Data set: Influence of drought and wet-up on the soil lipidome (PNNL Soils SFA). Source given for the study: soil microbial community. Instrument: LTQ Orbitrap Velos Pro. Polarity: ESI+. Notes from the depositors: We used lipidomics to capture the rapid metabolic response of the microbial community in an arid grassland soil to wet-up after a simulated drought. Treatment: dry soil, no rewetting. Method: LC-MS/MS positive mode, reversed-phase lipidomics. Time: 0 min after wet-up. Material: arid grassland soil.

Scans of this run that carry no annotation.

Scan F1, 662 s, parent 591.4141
-----
144.9438=27
176.9852=157
178.0106=62
350.2596=49
523.3353=27
533.3239=999
555.4907=32
572.4670=128
573.4455=341
574.4176=46
-----

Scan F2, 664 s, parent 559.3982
-----
119.0150=40
146.9735=999
220.9787=86
395.3372=69
491.2158=75
503.3544=53
523.4294=34
540.4365=80
541.4183=396
542.3345=25
-----

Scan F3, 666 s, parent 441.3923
-----
95.0850=145
97.1007=172
109.1008=150
135.1165=140
139.1115=109
149.1321=131
163.1477=107
349.3459=209
423.3881=125
441.3966=999
-----

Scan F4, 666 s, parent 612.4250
-----
343.1602=113
365.1512=172
367.2444=109
375.1119=121
393.2024=378
411.1953=485
461.2103=116
481.2939=134
499.2550=999
594.4811=720
-----

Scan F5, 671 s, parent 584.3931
-----
393.3208=93
411.2414=261
433.2379=65
435.4195=49
461.3308=98
479.3240=123
481.2964=48
499.2791=999
566.5217=145
567.3912=419
-----

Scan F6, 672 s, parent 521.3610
-----
329.2006=107
341.2004=34
385.2755=150
397.2517=114
451.3830=36
453.2900=999
460.4445=21
465.3166=36
502.6543=24
503.4286=183
-----

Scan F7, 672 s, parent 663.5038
-----
217.0837=48
447.3630=44
448.3698=66
546.4369=77
547.4471=146
564.4601=290
565.4359=999
608.3854=113
645.6778=76
646.5411=226
-----

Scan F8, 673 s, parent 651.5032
-----
231.1216=158
344.2589=118
421.3456=104
520.4099=69
534.4495=141
538.4412=505
552.3965=999
583.4217=46
623.4875=55
633.5099=165
-----

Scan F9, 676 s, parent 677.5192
-----
245.1745=139
358.2892=89
433.3919=77
546.5090=126
564.4362=999
565.1273=27
619.5046=30
649.4982=38
658.8297=60
659.5745=183
-----

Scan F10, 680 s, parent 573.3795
-----
176.9717=71
369.1225=104
504.3277=44
505.3322=80
517.3285=51
536.5161=60
537.4649=114
554.5096=745
555.4739=999
556.4131=60
-----

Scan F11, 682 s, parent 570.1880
-----
371.0586=103
372.0725=59
373.0602=205
501.3488=54
502.3272=49
521.0573=999
534.3986=31
551.4070=200
552.4511=348
553.3435=27
-----

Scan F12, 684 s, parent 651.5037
-----
231.0999=155
344.2402=112
421.3101=102
520.4074=150
534.4550=64
538.4202=999
552.3886=508
583.3407=35
623.5876=41
633.5385=143
-----

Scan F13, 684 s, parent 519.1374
-----
147.0653=260
149.0446=352
221.0835=135
281.0503=999
299.0610=340
326.9650=200
341.0172=110
344.9753=115
415.0356=161
463.1438=165
-----

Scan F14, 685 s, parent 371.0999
-----
149.0442=51
266.9983=999
268.9778=36
281.0501=120
285.0087=767
299.0618=47
315.1582=40
325.3295=46
339.0381=47
355.0690=936
-----

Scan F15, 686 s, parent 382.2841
-----
255.0664=25
256.1638=22
323.1747=999
324.1626=29
326.1140=52
354.3332=438
364.3416=214
365.3070=37
374.0090=22
382.2872=762
-----

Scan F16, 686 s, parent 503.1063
-----
147.0653=525
149.0445=655
221.0839=257
281.0504=999
299.0610=356
326.9651=377
341.0171=248
344.9757=216
359.0276=104
415.0356=443
-----

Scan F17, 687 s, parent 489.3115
-----
377.1867=73
433.2491=999
489.3118=796
-----

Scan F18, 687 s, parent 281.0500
-----
149.1596=41
225.0999=203
235.1909=38
239.0974=35
245.1538=284
246.2027=126
262.1821=46
263.1948=999
264.2003=367
264.9919=36
-----

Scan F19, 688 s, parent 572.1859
-----
154.0858=576
232.7854=359
237.0724=323
248.9785=416
334.2414=327
357.0604=333
444.4922=351
518.0693=311
536.4741=408
554.4425=999
-----

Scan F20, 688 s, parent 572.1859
-----
372.1142=34
373.0396=199
374.0428=86
375.1013=205
522.2537=83
523.1666=999
537.5225=34
553.5449=191
554.4943=379
555.3848=43
-----

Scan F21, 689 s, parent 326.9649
-----
161.0913=133
187.2383=106
225.2265=84
253.2994=88
271.1675=536
285.1972=158
295.0533=150
299.2499=227
308.3402=318
309.1892=999
-----

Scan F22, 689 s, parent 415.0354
-----
216.0649=38
275.1271=245
291.1600=45
326.9650=999
344.9755=592
359.1836=39
396.3334=115
397.3429=34
399.0038=49
415.0354=818
-----

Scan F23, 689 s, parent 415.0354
-----
275.1438=350
290.1400=91
291.1321=166
326.9774=550
345.1181=128
347.2183=221
359.1953=724
379.3065=113
396.3399=983
397.3249=999
-----

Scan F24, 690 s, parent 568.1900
-----
223.0633=298
237.0786=615
266.9979=123
281.0501=612
285.0103=109
297.0822=86
299.0610=206
341.0182=142
355.0689=999
415.0398=112
-----

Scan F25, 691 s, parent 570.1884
-----
371.1437=97
372.1237=85
373.1040=255
505.1056=25
521.0519=999
521.9296=29
534.4757=27
551.4563=61
552.5482=181
553.4285=26
-----

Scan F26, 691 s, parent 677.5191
-----
231.1276=171
245.1316=62
344.2673=133
447.4091=127
546.4916=140
560.4752=133
564.4324=912
578.4122=999
649.4854=68
659.5649=163
-----

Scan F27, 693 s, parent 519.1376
-----
147.0651=269
149.0444=349
221.0841=135
281.0500=999
299.0604=341
326.9646=290
344.9756=168
415.0359=315
419.2342=257
463.2598=206
-----

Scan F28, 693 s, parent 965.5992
-----
513.3218=435
514.3366=667
515.3216=313
763.5191=248
781.5538=190
876.6174=269
893.6757=330
894.6199=999
937.7062=474
947.6967=514
-----

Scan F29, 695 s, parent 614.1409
-----
431.0748=22
451.3727=25
505.1198=67
563.1492=25
577.7023=29
579.0377=999
579.7576=28
595.4679=185
596.4720=379
597.1002=485
-----

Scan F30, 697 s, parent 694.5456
-----
525.4417=33
626.3414=74
635.7817=42
636.4795=146
658.4834=142
659.5737=40
666.6930=48
675.9086=153
676.5796=999
677.4822=165
-----

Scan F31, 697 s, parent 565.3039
-----
361.2459=22
429.3372=25
441.2588=35
479.3728=23
497.3969=212
533.2865=999
533.9962=29
546.4667=47
547.4222=128
-----

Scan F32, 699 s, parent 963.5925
-----
424.2057=166
513.2654=959
614.4319=253
632.3679=174
761.4360=295
779.4397=228
874.6060=256
892.5263=999
935.6382=438
945.6158=404
-----

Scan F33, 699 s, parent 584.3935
-----
393.2382=234
411.2581=501
461.3534=342
479.3936=260
499.3489=797
516.3712=236
549.4080=164
565.5015=489
566.5421=999
567.4285=816
-----

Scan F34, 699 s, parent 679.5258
-----
547.5007=175
548.4750=274
562.5626=151
565.5036=415
566.4847=999
579.6035=250
580.5127=607
623.3997=163
660.6732=185
661.5884=682
-----

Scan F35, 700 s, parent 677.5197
-----
231.1590=176
344.2664=151
447.3746=138
546.5026=146
560.5092=87
563.8876=112
564.5107=999
578.4349=570
649.5549=50
659.5485=84
-----

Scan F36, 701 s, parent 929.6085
-----
390.2619=111
479.3101=724
614.4590=191
632.4049=157
727.5289=290
745.5886=260
840.6728=214
858.5944=999
901.6547=421
911.6286=394
-----

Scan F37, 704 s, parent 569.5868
-----
284.2940=152
285.2977=290
286.3008=138
293.1378=151
359.1838=151
363.1918=126
431.2178=999
432.2255=368
501.2933=149
551.3487=203
-----

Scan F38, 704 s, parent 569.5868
-----
284.2378=525
285.2244=999
286.2152=463
365.1384=81
445.2339=78
483.3351=123
501.2829=573
513.2723=85
551.3657=843
552.4004=109
-----

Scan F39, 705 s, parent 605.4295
-----
176.9742=53
395.2693=57
537.3346=84
546.7698=86
547.4365=997
549.3055=56
569.5643=97
586.5177=312
587.5008=999
588.4315=420
-----

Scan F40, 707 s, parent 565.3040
-----
357.2462=26
373.2675=25
429.3007=48
441.2922=64
496.7646=48
497.4093=450
533.3159=999
533.9376=29
546.4977=37
547.4473=136
-----

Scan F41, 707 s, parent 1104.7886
-----
620.6268=102
652.6313=176
684.6522=999
780.6658=100
784.7171=51
816.6447=99
972.7908=195
1068.8219=95
1072.8198=144
1086.8053=142
-----

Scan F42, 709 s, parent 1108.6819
-----
545.2151=36
646.3284=93
699.3135=38
717.3388=999
718.0231=27
789.6365=55
1064.8044=24
1090.7371=870
-----

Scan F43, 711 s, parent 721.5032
-----
581.3140=71
597.2657=64
619.3009=183
637.5421=62
653.4311=294
661.4467=70
665.4109=79
685.5779=115
702.8044=324
703.5704=999
-----

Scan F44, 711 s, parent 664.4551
-----
319.3362=21
439.2016=142
440.2051=261
495.2647=335
496.2680=769
551.3270=234
552.3305=999
579.5873=20
607.3859=36
608.3953=241
-----

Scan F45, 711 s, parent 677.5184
-----
213.1343=28
231.1308=151
344.2277=131
447.3836=128
546.4562=205
560.4719=30
564.4398=999
578.4452=180
649.5089=39
659.5760=179
-----

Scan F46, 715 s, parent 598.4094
-----
393.2161=218
411.2243=314
435.3803=90
461.2941=240
479.3636=160
513.3130=999
563.4457=81
579.5096=210
580.5432=799
581.4144=765
-----

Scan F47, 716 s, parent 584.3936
-----
379.2116=185
393.2534=310
411.2282=293
461.2958=501
479.3282=268
499.3099=741
549.3885=140
565.5165=341
566.4904=604
567.3442=999
-----

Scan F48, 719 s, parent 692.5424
-----
245.1288=92
358.3072=59
447.3985=83
448.3667=64
560.4548=139
561.4633=123
578.4913=534
579.4826=999
673.5980=102
674.6214=460
-----

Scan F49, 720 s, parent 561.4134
-----
144.9602=114
176.9711=999
194.9680=21
493.2448=54
542.6698=45
543.4256=230
-----

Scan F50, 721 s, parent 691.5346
-----
227.1515=26
245.1715=127
358.2350=90
447.3778=84
550.4214=30
560.4965=155
577.8699=113
578.5161=999
663.6230=41
673.5586=83
-----

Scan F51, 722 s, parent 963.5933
-----
424.2343=188
513.2642=999
614.4675=265
632.4695=173
761.4943=289
779.4963=309
874.6092=256
892.5787=839
935.6423=598
945.6286=290
-----

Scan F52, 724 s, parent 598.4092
-----
393.1980=121
411.2896=269
447.2843=55
461.3151=90
479.3051=142
513.2990=999
562.5878=58
579.5588=76
580.5508=518
581.4202=492
-----

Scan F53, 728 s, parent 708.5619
-----
346.2704=47
640.4486=117
652.4387=52
662.7936=45
663.4920=161
672.5831=114
673.5018=47
689.7221=156
690.5899=999
691.5237=190
-----

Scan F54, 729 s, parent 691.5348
-----
227.1552=26
245.1487=142
358.2907=96
447.4102=86
560.4760=139
578.4504=999
579.1204=30
663.5975=37
673.5808=42
-----

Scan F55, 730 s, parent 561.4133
-----
145.0523=110
176.9730=999
367.3083=21
493.4523=61
499.4083=31
517.4407=33
525.4925=28
543.3642=314
-----

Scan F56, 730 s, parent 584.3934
-----
393.2686=297
411.2386=473
443.3364=137
461.3576=395
479.3154=334
499.2569=943
549.4305=144
565.5280=201
566.6718=651
567.4370=999
-----

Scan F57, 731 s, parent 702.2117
-----
164.0927=558
223.0618=108
281.0495=71
341.0183=211
355.0688=363
355.2981=110
384.3253=999
385.3283=197
401.3521=320
402.3577=69
-----

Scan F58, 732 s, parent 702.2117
-----
223.0002=127
296.9851=78
355.0434=205
371.0317=373
429.0512=469
445.0741=696
665.5981=584
666.9275=844
683.5720=999
684.5878=726
-----

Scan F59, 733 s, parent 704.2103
-----
373.1190=242
425.4070=293
431.1335=321
445.1587=205
447.1658=376
590.5209=265
667.6611=191
669.0204=761
685.5737=999
686.5905=890
-----

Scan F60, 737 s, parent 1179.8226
-----
829.5247=71
1039.9083=65
1119.7600=87
1121.7452=192
1125.9419=66
1135.7695=183
1143.8701=147
1147.9272=180
1161.8911=999
1162.7915=81
-----

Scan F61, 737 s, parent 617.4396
-----
144.9856=128
176.9890=999
251.0208=54
350.1932=26
543.3931=35
549.4301=38
598.5020=36
599.4976=228
-----

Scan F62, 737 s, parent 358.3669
-----
227.2446=198
235.1521=89
236.1382=187
237.1350=66
273.1211=81
274.1077=131
302.2834=89
316.1899=69
340.3220=999
341.3265=359
-----

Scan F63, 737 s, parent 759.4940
-----
257.1653=274
275.1688=57
349.2728=136
485.2915=999
553.3370=231
683.6323=52
701.5853=106
723.6154=71
740.7460=117
741.6122=316
-----

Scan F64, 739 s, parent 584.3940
-----
393.2365=165
411.1794=277
461.2769=223
479.3138=163
498.4534=158
499.3063=457
516.3144=316
565.4447=369
566.4606=999
567.3804=732
-----

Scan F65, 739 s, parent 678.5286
-----
371.3584=139
424.4308=64
565.5430=93
578.5640=76
579.5331=148
642.6522=108
646.5898=62
659.7028=201
660.6545=999
661.5543=237
-----

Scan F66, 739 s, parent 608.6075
-----
198.1942=27
240.2252=41
282.2167=999
283.1756=24
327.3044=117
510.5023=27
550.4108=29
589.7119=32
590.5285=168
591.4721=34
-----

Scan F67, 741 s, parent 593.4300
-----
467.4055=27
525.3467=73
534.7939=107
535.4180=999
537.2347=34
551.5457=25
557.4515=81
574.5340=97
575.4938=700
576.4641=37
-----

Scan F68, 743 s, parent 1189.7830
-----
828.6359=90
909.6642=115
927.7158=999
1121.8369=43
1145.9150=36
1153.8665=153
1157.3966=50
1158.0103=30
1171.8867=671
1172.6633=39
-----

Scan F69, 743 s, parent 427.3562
-----
269.1420=54
271.1608=77
287.1485=77
297.1800=57
311.1589=89
329.2015=82
357.2096=52
381.3932=61
391.3049=163
409.3244=999
-----

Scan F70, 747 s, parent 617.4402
-----
144.9278=114
176.9729=999
251.0487=56
493.2773=30
543.4146=41
549.3177=111
561.4265=28
581.4740=40
599.4832=417
600.4246=24
-----

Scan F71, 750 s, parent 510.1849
-----
237.0253=133
238.0434=53
239.0345=120
460.3566=60
461.1455=999
461.7673=37
492.4590=40
-----

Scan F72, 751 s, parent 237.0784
-----
135.1326=76
149.0103=52
163.0243=52
181.1366=79
191.0729=106
195.0925=166
201.1165=61
207.1735=60
218.0654=103
219.1740=999
-----

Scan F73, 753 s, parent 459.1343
-----
147.0654=22
149.0446=36
163.0602=199
221.0840=130
237.0787=999
266.9986=36
281.0504=64
285.0090=30
299.0609=24
355.0694=86
-----

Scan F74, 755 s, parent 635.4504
-----
465.3522=42
499.3155=67
511.4062=71
565.2694=49
567.3881=282
579.4197=42
591.5142=37
599.5067=100
617.4277=999
618.4109=141
-----

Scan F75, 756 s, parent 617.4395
-----
144.9828=122
176.9884=999
251.0465=88
423.4117=30
543.4147=38
599.5140=42
-----

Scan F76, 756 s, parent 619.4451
-----
144.9483=144
145.9684=68
176.9948=999
178.0044=669
179.0059=198
251.0099=162
252.0388=142
545.5173=66
563.3811=57
601.5352=395
-----

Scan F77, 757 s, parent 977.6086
-----
513.2933=930
582.3306=405
628.4091=260
646.4031=159
775.5151=314
793.4633=255
888.6507=255
906.6017=999
949.6716=480
959.7205=540
-----

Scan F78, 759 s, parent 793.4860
-----
176.9923=874
311.1009=300
353.0911=131
617.5184=999
659.4886=88
669.5838=143
719.6382=126
725.4675=89
757.7716=116
775.6754=920
-----

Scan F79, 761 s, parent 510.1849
-----
237.0296=135
238.0574=53
239.0755=110
461.0891=999
492.3413=110
-----

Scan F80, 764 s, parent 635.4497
-----
511.4155=83
549.4398=46
565.4374=39
567.4211=302
575.6454=42
579.4755=43
589.4253=43
599.6519=129
617.4917=999
618.5621=148
-----

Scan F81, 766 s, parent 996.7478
-----
278.1836=61
718.3709=64
920.6633=62
952.7507=51
960.7830=163
961.8389=143
964.8647=75
978.2038=299
978.8796=999
979.7996=143
-----

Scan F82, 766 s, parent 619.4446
-----
145.0199=84
176.9649=703
177.9643=372
178.9966=145
251.0151=80
495.2639=170
551.3920=170
561.4092=82
563.4229=89
601.4968=999
-----

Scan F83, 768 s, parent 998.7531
-----
930.5222=60
954.6553=58
962.0991=43
962.7800=93
963.8831=54
966.6608=112
970.2635=66
979.7361=246
980.7224=999
981.7375=182
-----

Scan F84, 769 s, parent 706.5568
-----
427.4474=88
428.5023=33
453.5063=32
509.5166=38
593.6558=37
669.6558=72
670.7389=96
687.6640=838
688.6606=999
689.7479=44
-----

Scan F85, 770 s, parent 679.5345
-----
227.1358=25
245.1609=119
358.2667=87
435.3745=77
548.4604=141
566.4453=999
567.1044=29
651.5195=41
660.7278=41
661.6050=120
-----

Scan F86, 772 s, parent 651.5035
-----
203.1069=80
316.2241=83
449.3723=246
520.4154=137
538.4153=999
623.5528=35
633.5343=87
-----

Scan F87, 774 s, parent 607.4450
-----
352.2345=21
481.3232=30
548.0196=23
549.3605=999
550.0172=24
588.5190=112
589.4641=201
-----

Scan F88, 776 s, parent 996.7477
-----
718.3596=65
927.5653=58
928.6425=95
960.6885=194
961.6885=110
964.3854=70
965.6543=62
978.1276=215
978.7955=999
979.7722=287
-----

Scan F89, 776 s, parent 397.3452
-----
243.1257=40
257.1496=58
271.2055=70
285.1890=39
313.2197=71
327.1906=54
337.2238=67
341.1990=198
378.4622=56
379.3013=999
-----

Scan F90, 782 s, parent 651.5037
-----
203.1126=73
316.2120=76
449.4178=240
520.4762=144
538.4399=999
583.4362=69
623.5446=38
633.5829=162
-----

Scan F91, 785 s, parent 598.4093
-----
332.2256=786
393.3455=262
411.2519=348
461.3018=286
479.3565=198
513.3187=691
516.4711=330
579.4908=163
580.5356=953
581.4130=999
-----

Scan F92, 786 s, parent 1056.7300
-----
592.4026=55
625.4923=34
643.4153=382
661.4084=999
675.3707=32
679.5369=34
873.7236=21
891.6744=60
1038.7992=333
-----

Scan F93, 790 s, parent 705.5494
-----
132.1016=65
164.0928=89
199.1801=265
227.1751=98
245.1853=256
348.2889=68
366.2995=78
433.3777=999
461.3727=561
479.3840=38
-----

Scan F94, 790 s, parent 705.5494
-----
245.1672=128
358.2709=84
461.3951=85
564.6242=33
574.5070=131
592.4978=999
669.6080=26
677.5707=40
686.6714=51
687.6090=212
-----

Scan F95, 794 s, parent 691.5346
-----
217.1076=77
330.2279=65
475.4486=102
574.5533=144
578.4842=86
592.4319=999
655.9537=62
663.4851=42
672.6432=72
673.5683=197
-----

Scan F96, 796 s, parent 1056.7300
-----
592.4455=57
625.4906=42
643.4197=336
647.4338=54
661.4363=999
675.3902=54
891.6705=52
1012.6660=36
1038.7748=539
1039.6848=51
-----

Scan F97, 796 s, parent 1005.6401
-----
424.1920=72
555.3406=352
614.5475=93
761.5564=86
779.4847=177
874.5776=116
891.9500=94
892.6403=999
977.7148=132
987.7686=186
-----

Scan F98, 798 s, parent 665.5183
-----
217.0985=136
330.2086=122
401.3660=112
449.3990=160
534.4384=141
552.4224=999
566.4873=354
580.4988=112
646.8187=154
647.5721=491
-----

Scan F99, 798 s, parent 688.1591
-----
371.0759=40
505.0742=138
547.5049=35
637.0967=51
651.6376=142
653.0785=846
659.5891=35
669.6030=999
670.5560=535
671.2407=36
-----

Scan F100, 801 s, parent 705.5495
-----
245.1411=153
358.2653=111
461.4162=106
574.4916=161
591.6980=81
592.4967=999
669.6398=42
677.7500=36
686.6490=108
687.5911=370
-----

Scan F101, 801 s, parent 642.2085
-----
223.0629=178
237.0784=441
266.9982=154
281.0502=251
285.0086=124
299.0613=99
341.0169=170
355.0688=999
374.2323=85
624.4618=86
-----

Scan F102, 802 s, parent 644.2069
-----
355.0294=165
357.0510=330
371.0983=194
372.1314=167
373.0881=400
447.1504=233
595.1870=999
609.0863=275
625.5086=406
626.5266=509
-----

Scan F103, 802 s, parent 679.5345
-----
199.1803=245
227.1752=107
231.1700=142
336.2889=73
407.3623=134
421.3783=999
422.3811=181
435.3570=71
449.3730=558
450.3765=111
-----

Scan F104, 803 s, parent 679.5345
-----
231.1391=97
344.2982=73
449.4235=85
552.4631=29
562.5043=129
566.5482=100
580.4448=999
651.5833=39
660.7630=55
661.5786=131
-----

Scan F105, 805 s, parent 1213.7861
-----
714.5335=126
824.6848=141
825.5660=153
827.5084=198
828.6257=217
937.6992=358
938.6697=547
1084.7942=199
1085.6862=999
1195.8146=809
-----

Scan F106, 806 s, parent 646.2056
-----
357.1256=152
359.0582=157
373.0844=269
375.1501=154
449.1591=113
595.9955=108
597.1245=999
611.0445=309
627.5430=262
628.6018=575
-----

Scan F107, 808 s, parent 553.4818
-----
443.4294=85
461.4536=532
485.3385=46
534.6799=57
535.5001=999
536.4385=269
-----

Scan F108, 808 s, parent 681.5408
-----
364.3565=83
381.3831=277
403.1489=801
421.3787=248
422.3811=600
423.3845=640
449.3737=265
450.3762=760
451.3793=999
645.6285=877
-----

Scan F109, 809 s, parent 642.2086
-----
223.0634=135
237.0787=395
266.9985=108
281.0504=231
285.0087=165
299.0613=95
341.0160=178
355.0693=999
359.0268=61
371.1002=58
-----

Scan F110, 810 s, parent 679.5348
-----
231.1403=187
344.2677=131
449.4058=131
548.5317=86
562.5102=142
565.8286=55
566.5427=645
580.4513=999
651.5505=52
661.6140=54
-----

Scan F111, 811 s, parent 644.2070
-----
355.1438=122
357.0729=281
371.1027=189
373.0299=320
447.1042=226
594.2729=116
595.1534=999
609.1762=157
625.5480=147
626.4944=204
-----

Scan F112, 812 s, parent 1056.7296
-----
592.4197=61
625.3956=25
643.3890=424
661.3770=999
679.5358=40
873.6535=21
891.5978=47
1038.7709=313
-----

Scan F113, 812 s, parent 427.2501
-----
179.0006=200
194.9956=152
210.9906=48
247.0631=247
261.0787=93
263.0577=124
265.0735=81
279.0891=58
329.1408=51
427.2499=999
-----

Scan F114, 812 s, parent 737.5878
-----
669.5439=47
677.6237=34
678.8593=40
679.6010=279
691.5896=32
700.6902=39
701.5940=114
718.6608=300
719.6038=999
720.5925=85
-----

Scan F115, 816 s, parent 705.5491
-----
164.0927=504
165.0975=64
199.1802=298
227.1752=132
231.1699=88
245.1856=182
433.3779=999
447.3936=452
461.3730=409
475.3883=192
-----

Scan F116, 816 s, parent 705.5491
-----
245.1672=169
358.2378=134
461.4261=138
574.4635=232
588.5687=76
591.8937=105
592.5131=999
606.4913=647
686.7243=147
687.6149=413
-----

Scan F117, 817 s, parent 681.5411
-----
185.1647=133
381.3831=384
403.1492=102
421.3779=388
422.3807=960
423.3843=999
449.3718=291
450.3760=704
451.3789=881
645.6278=535
-----

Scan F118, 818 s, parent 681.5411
-----
549.4817=91
550.4675=154
564.4934=86
567.4905=382
568.4696=999
581.5821=210
582.4858=546
645.5558=93
662.8656=85
663.6020=375
-----
